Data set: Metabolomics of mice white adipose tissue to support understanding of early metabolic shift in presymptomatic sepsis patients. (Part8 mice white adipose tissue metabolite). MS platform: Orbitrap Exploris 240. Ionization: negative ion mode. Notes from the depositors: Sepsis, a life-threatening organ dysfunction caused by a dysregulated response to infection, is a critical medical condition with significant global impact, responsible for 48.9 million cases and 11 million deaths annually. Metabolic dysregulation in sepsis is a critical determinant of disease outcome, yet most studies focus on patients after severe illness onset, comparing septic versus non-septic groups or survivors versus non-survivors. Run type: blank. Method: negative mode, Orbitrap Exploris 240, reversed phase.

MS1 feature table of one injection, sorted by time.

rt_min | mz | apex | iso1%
9.45 | 172.894 | 5.1e4 | -
9.45 | 248.922 | 3.8e4 | -
9.45 | 233.890 | 3.7e4 | -
9.45 | 159.887 | 3.6e4 | -
9.45 | 685.032 | 3.6e4 | -
9.45 | 166.994 | 3.5e4 | -
9.46 | 607.090 | 7.4e4 | -
9.46 | 529.147 | 4.9e4 | -
9.46 | 302.874 | 4.0e4 | -
9.46 | 422.230 | 3.1e4 | -
9.46 | 181.907 | 2.6e4 | -
9.46 | 520.910 | 2.5e4 | -
9.48 | 102.934 | 7.5e4 | -
9.48 | 675.078 | 7.3e4 | -
9.48 | 482.166 | 6.5e4 | -
9.48 | 221.842 | 3.5e4 | -
9.48 | 214.926 | 3.3e4 | -
9.48 | 538.826 | 3.2e4 | -
9.48 | 89.941 | 2.8e4 | -
9.48 | 538.801 | 2.7e4 | -
9.48 | 209.929 | 2.5e4 | -
9.49 | 306.859 | 3.4e4 | -
9.49 | 602.765 | 2.9e4 | -
9.50 | 766.694 | 3.3e4 | -
9.50 | 517.780 | 2.9e4 | -
9.50 | 483.792 | 2.5e4 | -
9.51 | 83.931 | 5.6e4 | -
9.51 | 165.894 | 3.4e4 | -
9.51 | 292.883 | 3.3e4 | -
9.51 | 157.863 | 3.1e4 | -
9.51 | 126.905 | 2.8e4 | -
9.52 | 189.889 | 4.7e4 | -
9.52 | 617.768 | 3.3e4 | -
9.52 | 187.842 | 3.0e4 | -
9.52 | 186.113 | 2.7e4 | -
9.52 | 679.703 | 2.4e4 | -
9.53 | 164.836 | 6.9e4 | -
9.53 | 202.929 | 3.2e4 | -
9.53 | 518.831 | 2.8e4 | -
9.54 | 617.358 | 1.0e5 | -
9.54 | 591.987 | 4.7e4 | -
9.54 | 260.917 | 4.0e4 | -
9.54 | 209.919 | 3.5e4 | -
9.54 | 624.707 | 3.0e4 | -
9.55 | 262.858 | 2.7e4 | -
9.55 | 454.135 | 2.5e4 | -
9.56 | 261.889 | 3.3e4 | -
9.56 | 240.855 | 3.2e4 | -
9.56 | 519.778 | 2.9e4 | -
9.57 | 468.817 | 3.3e4 | -
9.57 | 173.876 | 3.1e4 | -
9.57 | 166.921 | 2.6e4 | -
9.58 | 661.384 | 8.7e4 | -
9.58 | 126.874 | 4.8e4 | -
9.58 | 594.838 | 3.2e4 | -
9.58 | 271.874 | 3.0e4 | -
9.58 | 180.919 | 3.0e4 | -
9.58 | 344.864 | 2.8e4 | -
9.60 | 219.951 | 1.1e5 | -
9.60 | 666.060 | 5.1e4 | -
9.60 | 342.854 | 3.8e4 | -
9.60 | 591.762 | 3.0e4 | -
9.60 | 171.947 | 2.9e4 | -
9.61 | 165.844 | 4.7e4 | -
9.61 | 343.893 | 3.3e4 | -
9.61 | 748.724 | 3.3e4 | -
9.61 | 100.953 | 2.8e4 | -
9.61 | 146.884 | 2.7e4 | -
9.61 | 147.935 | 2.6e4 | -
9.62 | 102.934 | 8.1e4 | -
9.62 | 705.410 | 5.8e4 | -
9.62 | 288.936 | 3.6e4 | -
9.62 | 306.908 | 3.1e4 | -
9.62 | 119.033 | 3.1e4 | -
9.62 | 236.920 | 2.4e4 | -
9.62 | 152.978 | 2.3e4 | -
9.63 | 202.929 | 3.0e4 | -
9.63 | 262.888 | 2.8e4 | -
9.63 | 244.884 | 2.7e4 | -
9.63 | 606.787 | 2.5e4 | -
9.63 | 134.988 | 2.5e4 | -
9.64 | 141.868 | 3.0e4 | -
9.64 | 414.851 | 2.8e4 | -
9.64 | 239.067 | 2.6e4 | -
9.65 | 89.941 | 2.9e4 | -
9.65 | 556.720 | 2.7e4 | -
9.66 | 672.780 | 3.7e4 | -
9.66 | 579.813 | 2.5e4 | -
9.67 | 544.819 | 4.0e4 | -
9.67 | 667.705 | 3.0e4 | -
9.67 | 488.808 | 2.4e4 | -
9.68 | 102.934 | 6.9e4 | -
9.68 | 390.873 | 4.2e4 | -
9.68 | 372.900 | 3.3e4 | -
9.68 | 477.779 | 2.9e4 | -
9.68 | 261.901 | 2.6e4 | -
9.68 | 451.808 | 2.6e4 | -
9.68 | 227.887 | 2.4e4 | -
9.69 | 598.854 | 4.9e4 | -
9.69 | 327.906 | 3.7e4 | -
9.69 | 365.884 | 3.0e4 | -
9.69 | 246.908 | 2.6e4 | -
9.70 | 380.922 | 4.4e4 | -
9.72 | 325.907 | 4.5e4 | -
9.72 | 355.849 | 4.4e4 | -
9.72 | 541.824 | 4.0e4 | -
9.72 | 446.832 | 3.2e4 | -
9.72 | 260.981 | 2.5e4 | -
9.73 | 75.009 | 2.5e4 | -
9.74 | 130.984 | 3.5e4 | -
9.74 | 744.785 | 3.0e4 | -
9.74 | 218.952 | 2.9e4 | -
9.75 | 102.934 | 9.0e4 | -
9.75 | 384.874 | 2.6e4 | -
9.75 | 142.929 | 2.5e4 | -
9.76 | 146.884 | 3.5e4 | -
9.76 | 860.678 | 3.0e4 | -
9.77 | 223.901 | 1.1e5 | -
9.77 | 174.926 | 4.6e4 | -
9.77 | 182.902 | 3.5e4 | -
9.77 | 248.922 | 3.5e4 | -
9.77 | 259.872 | 3.0e4 | -
9.77 | 397.138 | 3.0e4 | -
9.77 | 517.779 | 2.8e4 | -
9.77 | 261.889 | 2.8e4 | -
9.77 | 330.827 | 2.7e4 | -
9.77 | 134.988 | 2.5e4 | -
9.78 | 515.823 | 4.1e4 | -
9.78 | 321.872 | 3.7e4 | -
9.78 | 403.849 | 3.3e4 | -
9.78 | 181.907 | 3.1e4 | -
9.78 | 176.949 | 3.1e4 | -
9.78 | 187.097 | 2.7e4 | -
9.78 | 418.846 | 2.5e4 | -
9.79 | 285.853 | 4.1e4 | -
9.79 | 406.862 | 3.9e4 | -
9.79 | 417.849 | 3.7e4 | -
9.79 | 288.937 | 3.7e4 | -
9.79 | 124.891 | 3.6e4 | -
9.79 | 624.707 | 3.5e4 | -
9.79 | 117.000 | 3.3e4 | -
9.79 | 152.978 | 2.8e4 | -
9.79 | 128.871 | 2.8e4 | -
9.79 | 204.897 | 2.8e4 | -
9.79 | 407.187 | 2.5e4 | -
9.80 | 611.718 | 3.9e4 | -
9.80 | 481.792 | 2.7e4 | -
9.80 | 167.924 | 2.6e4 | -
9.80 | 532.789 | 2.5e4 | -
9.81 | 398.887 | 3.9e4 | -
9.81 | 121.923 | 3.7e4 | -
9.81 | 333.864 | 3.3e4 | -
9.81 | 173.876 | 3.1e4 | -
9.81 | 468.816 | 3.0e4 | -
9.83 | 175.962 | 5.5e4 | -
9.83 | 539.825 | 3.3e4 | -
9.83 | 496.790 | 3.2e4 | -
9.83 | 214.926 | 3.1e4 | -
9.83 | 290.890 | 2.7e4 | -
9.84 | 338.874 | 4.3e4 | -
9.84 | 690.750 | 4.1e4 | -
9.84 | 353.213 | 3.9e4 | -
9.84 | 616.768 | 3.8e4 | -
9.84 | 673.742 | 3.8e4 | -
9.84 | 679.705 | 3.5e4 | -
9.85 | 219.951 | 9.9e4 | -
9.85 | 214.880 | 3.1e4 | -
9.85 | 556.720 | 2.9e4 | -
9.85 | 258.890 | 2.7e4 | -
9.86 | 357.922 | 4.3e4 | -
9.86 | 598.779 | 3.5e4 | -
9.86 | 538.826 | 3.4e4 | -
9.86 | 582.881 | 3.1e4 | -
9.87 | 669.749 | 4.6e4 | -
9.87 | 530.793 | 3.6e4 | -
9.87 | 518.830 | 3.3e4 | -
9.87 | 666.841 | 3.3e4 | -
9.87 | 130.984 | 2.9e4 | -
9.87 | 186.853 | 2.7e4 | -
9.87 | 128.871 | 2.5e4 | -
9.87 | 464.163 | 2.4e4 | -
9.88 | 263.866 | 3.7e4 | -
9.88 | 402.851 | 3.2e4 | -
9.88 | 261.889 | 3.1e4 | -
9.88 | 337.876 | 2.4e4 | -
9.89 | 678.797 | 3.3e4 | -
9.89 | 276.896 | 3.1e4 | -
9.89 | 299.824 | 2.8e4 | -
9.90 | 598.854 | 4.1e4 | -
9.90 | 178.904 | 3.5e4 | -
9.90 | 591.762 | 3.1e4 | -
9.91 | 176.949 | 3.1e4 | -
9.91 | 550.799 | 3.1e4 | -
9.91 | 186.114 | 2.7e4 | -
9.91 | 575.975 | 2.5e4 | -
9.92 | 102.933 | 7.7e4 | -
9.92 | 496.790 | 4.3e4 | -
9.92 | 348.839 | 3.5e4 | -
9.92 | 157.863 | 3.5e4 | -
9.92 | 350.858 | 3.0e4 | -
